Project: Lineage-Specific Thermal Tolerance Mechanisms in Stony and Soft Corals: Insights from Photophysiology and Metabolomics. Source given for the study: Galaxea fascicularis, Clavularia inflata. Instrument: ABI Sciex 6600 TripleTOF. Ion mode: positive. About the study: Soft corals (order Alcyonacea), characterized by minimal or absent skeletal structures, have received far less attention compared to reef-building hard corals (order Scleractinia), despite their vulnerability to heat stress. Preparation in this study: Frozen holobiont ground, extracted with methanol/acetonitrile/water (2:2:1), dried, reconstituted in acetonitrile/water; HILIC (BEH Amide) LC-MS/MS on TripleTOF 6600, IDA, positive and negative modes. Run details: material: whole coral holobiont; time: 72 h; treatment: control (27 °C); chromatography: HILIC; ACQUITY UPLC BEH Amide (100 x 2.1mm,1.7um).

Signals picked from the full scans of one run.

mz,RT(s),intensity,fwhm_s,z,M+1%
159.117,98,2.5e6,11,-,-
86.957,98,2.5e6,36,-,-
261.221,98,2.5e6,8,-,-
131.086,98,2.0e6,16,-,-
806.568,98,1.7e6,32,-,-
169.101,98,1.5e6,15,-,-
187.112,98,1.3e6,10,-,-
217.195,98,1.3e6,8,-,-
140.082,98,1.2e6,26,-,-
229.159,98,1.1e6,5,-,-
241.195,99,8.6e6,8,1,19
495.296,99,6.5e6,7,1,29
549.247,99,5.0e6,11,1,32
808.621,99,5.0e6,37,-,-
610.426,99,4.4e6,9,2,53
173.132,99,3.7e6,9,-,-
105.070,99,3.1e6,11,-,-
161.132,99,3.0e6,9,-,-
119.086,99,2.1e6,9,-,-
551.261,99,2.0e6,9,-,-
335.258,99,2.0e6,18,-,-
187.148,99,1.6e6,14,-,-
544.348,99,1.5e6,9,-,-
183.117,99,1.4e6,5,-,-
163.148,99,1.4e6,11,-,-
555.328,99,1.3e6,6,-,-
121.101,99,1.3e6,11,-,-
554.332,99,1.1e6,5,-,-
147.067,99,1.1e6,15,-,-
820.572,99,1.0e7,27,1,53
535.288,99,9.6e6,9,1,37
277.216,99,5.0e6,8,-,-
596.414,99,3.6e6,8,1,43
112.062,99,2.6e6,137,-,-
388.254,99,2.3e6,9,-,-
135.117,99,1.3e6,6,-,-
309.242,99,1.1e6,5,-,-
749.462,99,1.1e6,7,-,-
574.431,100,8.3e6,8,1,36
89.068,100,3.9e6,10,-,-
73.076,100,3.6e6,61,-,-
201.113,100,2.2e6,94,-,-
176.058,100,2.2e6,47,-,-
143.118,100,1.9e6,7,-,-
203.129,100,1.6e6,56,-,-
751.477,100,1.5e6,9,-,-
228.124,100,1.3e6,68,-,-
419.130,100,1.3e6,5,-,-
733.466,100,1.2e6,4,-,-
111.092,101,6.1e6,99,-,-
108.056,101,5.9e6,78,-,-
85.076,101,3.7e6,100,-,-
154.123,101,3.7e6,91,-,-
125.071,101,3.4e6,76,-,-
186.103,101,2.1e6,73,-,-
140.093,101,2.1e6,71,-,-
198.103,101,1.6e6,43,-,-
126.066,101,1.5e6,49,-,-
99.081,101,1.4e6,60,-,-
291.118,101,1.1e6,4,-,-
99.067,101,2.8e6,95,-,-
235.206,101,1.9e6,6,-,-
152.082,101,1.7e6,89,-,-
84.064,101,1.3e6,22,-,-
605.245,101,1.2e6,11,-,-
125.082,102,9.2e6,96,-,-
770.596,102,6.9e6,34,-,-
560.416,102,4.4e6,8,1,40
101.071,102,4.2e6,114,-,-
123.067,102,2.3e6,69,-,-
114.091,102,1.9e6,114,-,-
149.107,102,1.5e6,58,-,-
307.227,102,1.0e6,4,-,-
349.274,103,1.0e7,7,1,26
331.263,103,2.5e6,5,-,-
346.331,103,1.4e6,22,-,-
522.379,103,4.4e6,21,-,-
325.237,103,3.7e6,7,-,-
285.242,103,3.5e6,7,-,-
140.107,103,2.9e6,100,-,-
582.398,103,2.5e6,8,-,-
953.520,103,2.2e6,31,-,-
233.190,103,2.0e6,5,-,-
175.123,103,1.5e6,17,-,-
363.250,104,6.9e6,16,1,23
824.602,104,2.7e6,26,1,48
318.229,104,1.2e6,12,-,-
150.066,104,1.0e6,10,-,-
187.098,105,3.0e6,96,-,-
823.590,105,2.6e6,27,-,-
336.239,105,2.6e6,14,-,-
771.600,105,1.7e6,29,-,-
450.379,105,1.4e6,8,-,-
904.593,105,1.1e6,22,-,-
122.071,105,9.0e6,116,-,-
133.076,105,2.9e6,80,-,-
584.354,105,2.6e6,6,-,-
202.109,105,2.1e6,80,-,-
523.382,105,1.9e6,20,-,-
174.077,105,1.9e6,92,-,-
188.118,105,1.8e6,82,-,-
226.108,105,1.5e6,59,-,-
798.591,105,1.4e6,10,-,-
240.124,105,1.3e6,44,-,-
127.058,105,1.1e6,7,-,-
193.108,105,1.1e6,9,-,-
524.393,105,1.1e6,5,-,-
801.704,105,1.0e6,7,-,-
819.607,106,2.9e6,19,-,-
86.097,106,2.1e6,87,-,-
191.154,106,1.4e6,32,-,-
587.320,106,1.3e6,5,-,-
954.527,106,1.0e6,5,-,-
294.279,107,3.7e6,6,-,-
102.091,107,1.9e6,24,-,-
582.363,107,1.7e6,6,-,-
97.028,107,1.0e6,7,-,-
341.134,107,5.6e6,55,-,-
403.284,107,3.7e6,7,1,33
632.439,107,3.1e6,6,2,65
532.384,107,2.2e6,7,-,-
312.289,107,1.7e6,5,-,-
85.399,107,1.7e6,34,-,-
554.366,107,1.4e6,5,-,-
103.050,107,1.3e6,24,-,-
311.237,107,1.2e6,5,-,-
163.087,107,1.2e6,22,-,-
88.956,108,1.2e7,21,-,-
822.585,108,4.9e6,25,-,-
790.573,108,1.6e6,16,-,-
815.622,108,1.1e6,9,-,-
804.584,108,1.1e6,8,-,-
251.103,108,1.1e6,7,-,-
89.068,109,6.1e6,14,-,-
552.446,109,1.1e6,3,-,-
285.221,109,5.3e6,7,1,21
818.603,109,5.3e6,33,-,-
432.280,109,2.0e6,11,-,-
89.179,109,1.5e6,20,-,-
550.222,109,1.3e6,9,-,-
696.541,109,1.2e6,17,-,-
377.268,110,1.5e7,7,1,24
387.140,110,9.2e6,15,1,16
556.348,110,4.0e6,6,1,39
561.304,110,3.9e6,7,1,37
766.575,110,2.6e6,34,-,-
88.954,110,2.5e6,17,-,-
267.211,110,2.1e6,7,-,-
371.145,110,2.0e6,19,-,-
215.129,110,1.7e6,57,-,-
500.395,110,1.5e6,22,-,-
955.538,110,1.5e6,15,-,-
74.096,110,1.1e6,10,-,-
279.098,110,1.1e6,4,-,-
394.135,111,1.2e6,4,-,-
978.527,111,1.1e6,16,-,-
263.237,111,1.0e6,4,-,-
280.263,111,6.4e6,7,1,21
298.274,111,2.3e6,9,-,-
345.336,111,1.7e6,5,-,-
97.040,111,1.5e6,34,-,-
803.613,112,1.0e7,22,-,-
786.588,112,2.9e6,16,1,59
535.288,113,5.3e6,7,1,28
407.374,113,3.4e6,6,-,-
529.371,113,2.2e6,6,-,-
800.528,113,2.2e6,11,-,-
524.416,113,1.9e6,6,-,-
131.086,113,1.8e6,8,-,-
194.154,113,1.1e6,5,-,-
215.179,113,8.4e6,7,-,-
530.333,113,5.5e6,5,1,26
794.651,113,5.1e6,5,1,45
313.274,113,4.3e6,7,-,-
345.206,113,4.3e6,7,-,-
85.040,113,3.1e6,77,-,-
774.584,113,2.3e6,16,-,-
300.290,113,2.2e6,3,-,-
600.571,113,2.0e6,6,-,-
171.117,113,1.8e6,6,-,-
282.119,113,1.8e6,5,-,-
339.191,113,1.6e6,3,-,-
511.290,113,1.6e6,4,-,-
544.344,113,1.6e6,3,-,-
632.597,113,1.6e6,6,-,-
515.319,113,1.5e6,7,-,-
817.600,113,1.4e6,18,-,-
125.090,113,1.4e6,24,-,-
187.148,113,1.4e6,9,-,-
183.117,113,1.3e6,8,-,-
212.093,113,1.3e6,17,-,-
938.585,113,1.3e6,13,-,-
117.070,113,1.1e6,5,-,-
282.279,114,1.0e7,5,1,23
239.179,114,1.0e7,6,1,16
780.635,114,8.6e6,6,1,56
259.205,114,8.4e6,7,1,18
229.195,114,5.7e6,7,-,-
493.279,114,4.8e6,7,1,36
806.611,114,3.9e6,6,1,47
275.200,114,3.7e6,7,-,-
173.132,114,3.7e6,7,-,-
241.195,114,3.5e6,7,-,-
618.581,114,3.4e6,5,1,48
105.070,114,3.3e6,5,-,-
353.269,114,3.2e6,7,-,-
587.229,114,3.2e6,10,3,139
213.164,114,2.6e6,6,-,-
604.478,114,2.6e6,5,-,-
169.101,114,2.1e6,5,-,-
654.454,114,2.0e6,7,2,102
520.363,114,1.8e6,17,-,-
72.081,114,1.7e6,102,-,-
88.112,114,1.6e6,19,-,-
549.268,114,1.5e6,6,-,-
145.101,114,1.4e6,7,-,-
792.590,114,1.4e6,17,-,-
85.180,114,1.4e6,5,-,-
119.086,114,1.4e6,6,-,-
204.124,114,1.3e6,50,-,-
332.230,114,1.3e6,5,-,-
261.221,114,1.3e6,3,-,-
550.250,114,1.1e6,7,-,-
81.070,114,1.1e6,9,-,-
676.232,114,1.0e6,5,-,-
604.566,115,1.4e7,7,1,44
497.366,115,6.0e6,11,-,-
347.221,115,4.5e6,7,-,-
542.332,115,4.0e6,5,-,-
626.461,115,3.5e6,5,-,-
498.380,115,3.0e6,13,1,41
814.590,115,2.4e6,7,-,-
470.326,115,2.1e6,5,-,-
474.358,115,1.8e6,4,-,-
473.196,115,1.6e6,28,-,-
509.274,115,1.5e6,3,-,-
547.252,115,1.5e6,6,-,-
507.259,115,1.5e6,3,-,-
767.578,115,1.4e6,42,-,-
772.572,115,5.5e6,13,1,51
796.584,115,4.5e6,7,-,-
612.444,115,4.1e6,6,1,31
88.625,115,3.4e6,13,-,-
785.633,115,3.2e6,6,-,-
297.185,115,3.1e6,5,-,-
845.607,115,2.8e6,12,-,-
590.462,115,2.8e6,5,-,-
624.439,115,2.6e6,9,-,-
135.092,115,2.3e6,73,-,-
430.190,115,2.0e6,10,-,-
416.174,115,2.0e6,8,-,-
400.171,115,1.8e6,9,-,-
689.254,115,1.8e6,5,-,-
384.148,115,1.6e6,5,-,-
563.204,115,1.6e6,7,-,-
424.171,115,1.5e6,9,-,-
730.345,115,1.5e6,3,-,-
705.224,115,1.1e6,27,-,-
75.476,115,1.0e6,5,-,-
810.598,116,1.1e7,19,1,47
586.556,116,9.0e6,7,1,49
175.050,116,6.7e6,36,-,-
780.589,116,3.6e6,37,-,-
590.551,116,3.4e6,7,-,-
177.066,116,2.8e6,24,-,-
276.268,116,2.8e6,8,-,-
658.246,116,1.5e6,22,-,-
178.134,116,1.4e6,15,-,-
966.664,116,1.2e6,5,-,-
73.919,116,1.2e6,5,-,-
165.139,116,1.1e6,16,-,-
615.209,117,7.8e6,10,-,-
472.192,117,4.9e6,30,-,-
614.402,117,2.8e6,9,-,-
339.253,117,2.3e6,4,-,-
337.103,117,1.8e6,8,-,-
796.519,117,1.7e6,7,-,-
237.039,117,1.5e6,11,-,-
782.568,117,1.3e6,7,-,-
243.120,117,1.1e6,4,-,-
752.603,117,7.6e6,8,1,57
939.547,117,6.5e6,9,1,80
616.202,117,5.5e6,9,-,-
795.501,117,4.6e6,6,1,52
494.347,117,4.4e6,12,-,-
781.485,117,2.0e6,5,-,-
432.197,117,1.5e6,8,-,-
238.108,117,1.2e6,6,-,-
723.319,117,1.2e6,9,-,-
600.387,117,1.2e6,7,-,-
572.540,118,2.5e6,6,-,-
773.520,118,2.4e6,5,-,-
421.117,118,2.3e6,17,-,-
216.124,118,1.8e6,21,-,-
476.306,118,1.8e6,9,-,-
723.418,118,1.6e6,9,-,-
110.060,118,1.5e6,60,-,-
591.554,118,1.5e6,6,-,-
640.236,118,1.4e6,12,-,-
211.098,118,1.3e6,3,-,-
256.132,119,1.4e7,7,-,-
199.078,119,1.1e7,9,-,-
512.267,119,6.8e6,7,1,29
806.321,119,5.7e6,6,1,33
184.108,119,4.0e6,6,-,-
592.224,119,3.0e6,5,-,-
238.033,119,3.0e6,9,-,-
709.339,119,2.6e6,6,-,-
979.678,119,2.4e6,11,1,51
913.735,119,1.8e6,7,-,-
738.588,119,1.8e6,7,-,-
781.593,119,1.8e6,38,-,-
346.331,119,1.5e6,10,-,-
180.113,119,1.5e6,46,-,-
336.253,119,1.3e6,10,-,-
719.240,119,1.2e6,5,-,-
389.156,119,1.1e6,3,-,-
993.693,119,8.1e6,12,1,57
630.180,119,3.8e6,9,-,-
433.107,119,3.0e6,8,-,-
119.120,119,2.4e6,7,-,-
323.149,119,2.1e6,9,-,-
86.060,119,2.1e6,35,-,-
333.159,119,1.9e6,8,-,-
406.136,119,1.8e6,7,-,-
270.148,119,1.7e6,5,-,-
535.203,119,1.6e6,13,-,-
846.617,119,1.6e6,9,-,-
229.120,119,1.6e6,51,-,-
257.128,119,1.6e6,7,-,-
495.350,119,1.6e6,12,-,-
584.413,120,1.4e7,9,1,35
562.431,120,1.2e7,6,1,36
906.410,120,5.0e6,7,1,39
745.487,120,3.8e6,7,1,56
85.089,120,3.2e6,9,-,-
230.140,120,2.9e6,77,-,-
421.354,120,2.1e6,7,-,-
965.662,120,2.0e6,11,-,-
1009.687,120,1.9e6,5,-,-
724.572,120,1.9e6,5,-,-
324.145,120,1.8e6,11,-,-
676.465,120,1.5e6,5,-,-
290.269,121,1.4e7,25,-,-
198.095,121,5.4e6,5,-,-
832.592,121,3.7e6,26,-,-
184.046,121,2.0e6,7,-,-
705.408,121,1.4e6,4,-,-
673.233,121,1.2e6,6,-,-
96.044,121,1.4e7,9,-,-
842.588,121,1.2e7,11,1,46
767.469,121,8.7e6,6,1,44
98.060,121,5.8e6,10,-,-
398.326,121,3.8e6,6,-,-
118.118,121,3.4e6,6,-,-
389.352,121,3.3e6,5,-,-
80.050,121,3.2e6,36,-,-
292.129,121,2.9e6,9,-,-
213.113,121,2.2e6,112,-,-
176.035,121,2.1e6,11,-,-
308.171,121,2.0e6,11,-,-
127.039,121,2.0e6,13,-,-
160.097,121,1.7e6,26,-,-
88.112,121,1.4e6,16,-,-
227.129,121,1.3e6,18,-,-
178.097,121,1.2e6,3,-,-
606.468,121,1.2e6,4,-,-
808.580,121,1.1e6,5,-,-
586.371,122,6.9e6,5,1,30
277.227,122,5.1e6,5,-,-
196.169,122,3.3e6,2,-,-
530.493,122,3.2e6,6,1,42
357.132,122,3.2e6,5,-,-
416.279,122,3.1e6,5,-,-
109.028,122,2.7e6,5,-,-
728.570,122,2.5e6,5,-,-
162.077,122,2.5e6,92,-,-
97.028,122,2.2e6,9,-,-
81.045,122,2.1e6,28,-,-
81.034,122,1.5e6,8,-,-
617.207,122,1.3e6,5,-,-
652.253,122,1.2e6,11,-,-
212.118,122,1.0e6,4,-,-
153.113,122,1.0e6,8,-,-
458.177,122,3.3e6,11,-,-
361.150,122,1.9e6,20,-,-
418.295,122,1.5e6,5,-,-
696.541,123,1.3e7,4,1,45
344.145,123,6.9e6,5,-,-
534.488,123,4.5e6,5,1,43
529.224,123,3.0e6,9,-,-
799.599,123,1.8e6,5,-,-
811.324,123,1.5e6,7,-,-
568.382,123,1.4e6,5,-,-
507.355,123,1.4e6,7,-,-
452.214,123,1.3e6,7,-,-
572.356,123,1.1e6,3,-,-
556.382,124,1.2e7,5,1,30
534.400,124,6.9e6,5,1,36
516.478,124,2.2e6,5,-,-
